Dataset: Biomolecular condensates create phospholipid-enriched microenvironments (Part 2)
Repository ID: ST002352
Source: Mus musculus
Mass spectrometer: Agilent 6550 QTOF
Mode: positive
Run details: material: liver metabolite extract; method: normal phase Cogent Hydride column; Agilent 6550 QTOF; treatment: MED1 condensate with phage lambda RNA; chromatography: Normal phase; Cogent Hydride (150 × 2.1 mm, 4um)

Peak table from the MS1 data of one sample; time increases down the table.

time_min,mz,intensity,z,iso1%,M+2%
0.26,507.5,1.1e3,-,-,-
0.26,580.6,9.7e2,-,-,-
0.26,441.4,9.7e2,-,-,-
0.26,553.5,9.0e2,-,-,-
0.26,319.2,8.6e2,-,-,-
0.26,447.3,8.5e2,-,-,-
0.26,221.2,8.4e2,-,-,-
0.29,157.1,2.3e3,-,-,-
0.29,278.2,9.9e2,-,-,-
0.29,232.2,9.3e2,-,-,-
0.29,387.3,9.0e2,-,-,-
0.29,359.3,8.6e2,-,-,-
0.29,154.1,7.8e2,-,-,-
0.29,610.5,6.5e2,-,-,-
0.31,337.3,1.6e3,-,-,-
0.31,170.1,1.4e3,-,-,-
0.31,387.3,1.0e3,-,-,-
0.31,414.4,8.3e2,-,-,-
0.31,438.4,7.9e2,-,-,-
0.31,509.5,7.4e2,-,-,-
0.33,342.3,5.3e3,-,-,-
0.33,158.2,4.6e3,-,-,-
0.33,371.3,3.9e3,-,-,-
0.33,242.2,1.9e3,-,-,-
0.33,441.4,1.1e3,-,-,-
0.33,250.2,1.1e3,-,-,-
0.33,218.2,8.7e2,-,-,-
0.33,245.2,8.2e2,-,-,-
0.33,449.4,7.9e2,-,-,-
0.33,310.3,7.4e2,-,-,-
0.33,582.5,7.0e2,-,-,-
0.33,514.4,6.7e2,-,-,-
0.33,226.2,5.4e2,-,-,-
0.34,391.3,4.0e3,-,-,-
0.34,367.3,2.8e3,-,-,-
0.34,248.2,8.5e2,-,-,-
0.34,502.4,8.4e2,-,-,-
0.34,470.5,8.0e2,-,-,-
0.34,608.6,7.5e2,-,-,-
0.34,345.3,7.1e2,-,-,-
0.34,445.3,6.8e2,-,-,-
0.36,139.1,2.6e3,-,-,-
0.36,407.4,9.9e2,-,-,-
0.36,221.2,9.4e2,-,-,-
0.36,259.2,6.5e2,-,-,-
0.38,211.2,3.4e3,-,-,-
0.38,251.2,1.9e3,-,-,-
0.38,383.3,1.3e3,-,-,-
0.38,423.4,1.3e3,-,-,-
0.38,332.3,1.2e3,-,-,-
0.38,287.2,1.2e3,-,-,-
0.38,277.2,7.6e2,-,-,-
0.38,466.4,7.3e2,-,-,-
0.38,113.1,7.0e2,-,-,-
0.38,443.4,6.8e2,-,-,-
0.38,361.3,5.8e2,-,-,-
0.39,173.1,1.7e3,-,-,-
0.39,351.3,1.4e3,-,-,-
0.39,298.3,1.3e3,-,-,-
0.39,296.2,8.2e2,-,-,-
0.39,333.3,8.1e2,-,-,-
0.39,304.2,8.1e2,-,-,-
0.39,324.3,6.8e2,-,-,-
0.39,477.5,6.8e2,-,-,-
0.39,503.4,6.2e2,-,-,-
0.41,141.1,3.6e3,-,-,-
0.41,353.3,3.1e3,-,-,-
0.41,129.1,1.9e3,-,-,-
0.41,357.3,1.6e3,-,-,-
0.41,368.4,1.3e3,-,-,-
0.41,496.5,1.2e3,-,-,-
0.41,43.0,1.0e3,-,-,-
0.41,254.2,8.6e2,-,-,-
0.41,433.3,8.1e2,-,-,-
0.43,181.1,2.5e3,-,-,-
0.43,229.2,1.4e3,-,-,-
0.43,435.4,8.2e2,-,-,-
0.43,401.3,6.3e2,-,-,-
0.44,95.1,3.5e3,-,-,-
0.44,139.1,2.8e3,-,-,-
0.44,493.5,1.2e3,-,-,-
0.44,91.1,1.0e3,-,-,-
0.44,429.4,9.8e2,-,-,-
0.44,415.3,8.3e2,-,-,-
0.44,170.1,8.2e2,-,-,-
0.44,240.2,8.2e2,-,-,-
0.44,195.2,7.8e2,-,-,-
0.44,452.4,7.8e2,-,-,-
0.44,275.2,7.5e2,-,-,-
0.44,291.2,6.8e2,-,-,-
0.44,594.6,6.3e2,-,-,-
0.46,351.3,1.3e3,-,-,-
0.46,236.2,8.4e2,-,-,-
0.48,469.4,1.3e3,-,-,-
0.48,282.2,8.3e2,-,-,-
0.49,309.3,2.3e3,-,-,-
0.49,271.2,1.5e3,-,-,-
0.49,410.4,1.0e3,-,-,-
0.49,169.2,9.3e2,-,-,-
0.49,107.1,8.9e2,-,-,-
